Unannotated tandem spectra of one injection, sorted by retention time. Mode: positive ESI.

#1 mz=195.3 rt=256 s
69.1:2 72.0:6 73.0:7 81.2:2 83.1:2 88.8:2 89.1:39 90.6:2 91.0:5 107.2:2 109.1:3 110.1:12 110.2:9 113.1:5 114.1:16 131.1:3 132.1:7 133.2:11 135.2:3 135.3:2 136.2:5 138.2:69 150.2:2 155.1:3 173.5:14 177.3:4 195.3:100 195.3:9

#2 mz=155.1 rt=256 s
51.1:4 51.5:4 55.1:15 64.9:4 67.1:4 73.0:55 73.1:62 73.8:4 81.2:7 81.6:4 91.0:39 95.1:5 95.2:5 109.1:14 109.2:5 114.1:50 114.2:36 127.2:7 132.1:36 155.1:7 155.3:100

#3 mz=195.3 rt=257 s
69.1:3 71.3:2 72.0:5 73.0:23 79.3:2 81.2:2 82.7:2 89.1:34 91.0:13 91.1:3 110.1:13 110.2:6 113.1:8 114.1:65 121.2:3 131.1:3 132.1:11 133.2:11 135.2:2 136.2:7 138.2:68 139.9:2 146.8:3 151.1:2 151.2:3 154.1:3 155.1:4 172.1:2 173.5:5 195.3:100 195.3:9

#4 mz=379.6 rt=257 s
71.2:8 105.1:5 173.5:6 173.5:4 204.3:3 232.3:75 233.3:11 250.3:100 251.3:13

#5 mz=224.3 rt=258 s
57.0:6 58.1:15 60.1:8 73.0:11 79.1:17 91.0:6 91.1:11 93.2:62 95.1:5 114.1:87 119.2:5 121.2:23 132.1:53 133.1:2 142.1:30 155.1:10 156.1:7 157.1:2 160.1:53 165.2:44 173.5:4 178.1:4 178.2:3 183.2:11 201.2:5 224.4:100

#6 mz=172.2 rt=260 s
63.5:3 67.1:7 67.3:3 72.0:29 72.1:7 73.0:6 73.1:3 75.1:6 90.0:23 90.2:3 91.0:3 93.1:5 99.4:3 108.1:56 109.2:4 114.1:3 116.7:2 123.0:3 126.1:28 131.1:100 131.2:5 138.1:3 145.4:2 149.1:62 151.6:3 154.9:3 172.2:7 172.2:5 172.3:4 172.3:10 172.3:8

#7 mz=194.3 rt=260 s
55.7:2 56.2:3 58.1:21 59.6:2 59.7:2 61.5:3 62.6:3 71.0:4 71.0:7 74.6:2 77.1:2 80.0:2 83.1:2 89.0:3 89.1:5 105.1:3 107.2:10 112.1:20 112.1:9 123.6:2 130.1:13 130.1:3 130.1:6 135.2:99 138.2:3 149.2:13 153.2:3 173.5:17 174.1:3 194.3:100

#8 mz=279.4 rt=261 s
63.9:8 65.4:9 93.3:8 100.3:9 123.1:8 124.5:10 137.2:9 149.2:17 150.2:17 154.7:8 173.5:22 182.2:8 219.3:53 220.3:100 234.2:12

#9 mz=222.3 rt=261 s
57.4:3 58.1:54 59.1:5 62.0:4 65.2:3 91.1:31 105.1:4 107.2:4 112.1:26 113.1:4 115.0:4 118.2:8 119.2:56 130.1:18 130.9:4 135.2:36 140.1:8 141.1:4 154.1:3 158.1:20 163.1:4 163.2:23 163.2:5 165.8:4 173.5:12 178.3:33 222.3:100 222.4:7 222.4:4

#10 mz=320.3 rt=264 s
68.3:3 91.0:3 96.7:3 102.1:4 105.1:100 106.2:6 113.8:3 117.2:7 124.5:3 130.1:5 147.1:4 148.1:3 152.1:7 168.2:5 173.5:13 179.2:37 181.2:4 190.2:9 196.2:21 206.2:12 207.2:31 208.2:37 209.2:10 224.2:19 225.2:5 231.3:6 234.2:23 235.2:38 252.2:95 253.3:20 275.3:17 276.3:5 279.3:6 279.4:16 280.3:22 304.1:3

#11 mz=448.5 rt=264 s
74.3:4 84.4:4 87.3:5 105.1:100 105.8:4 134.2:21 153.5:4 161.2:6 162.2:12 173.5:14 207.2:4 210.3:4 236.7:5 242.2:5 243.2:11 270.2:40 280.7:6 282.3:6 285.3:7 287.2:8 288.3:27 296.4:7 311.3:5 320.4:6 323.4:9 324.4:9 328.4:48 329.4:9 333.7:4 338.4:10 340.4:27 341.4:14 367.4:6 368.4:10 391.4:9 412.4:5

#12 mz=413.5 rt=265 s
105.1:9 118.2:33 119.2:2 130.2:2 151.1:3 173.5:3 173.5:5 208.2:41 209.2:3 226.2:17 231.3:4 249.3:3 252.2:3 268.3:4 286.3:5 325.4:100 326.4:16 328.4:2 329.4:10 341.4:4 343.4:20 344.4:3

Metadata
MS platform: Orbitrap ID-X
Preparation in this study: Solid-phase extraction (PPL) of marine DOM and algal extracts; LC-MS/MS on Orbitrap ID-X, positive mode, data-dependent MS2.
Run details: run type: pooled QC; method: Orbitrap ID-X, positive mode, MS2
Dataset: DOM Interlab-LCMS 2021 - lab13
Repository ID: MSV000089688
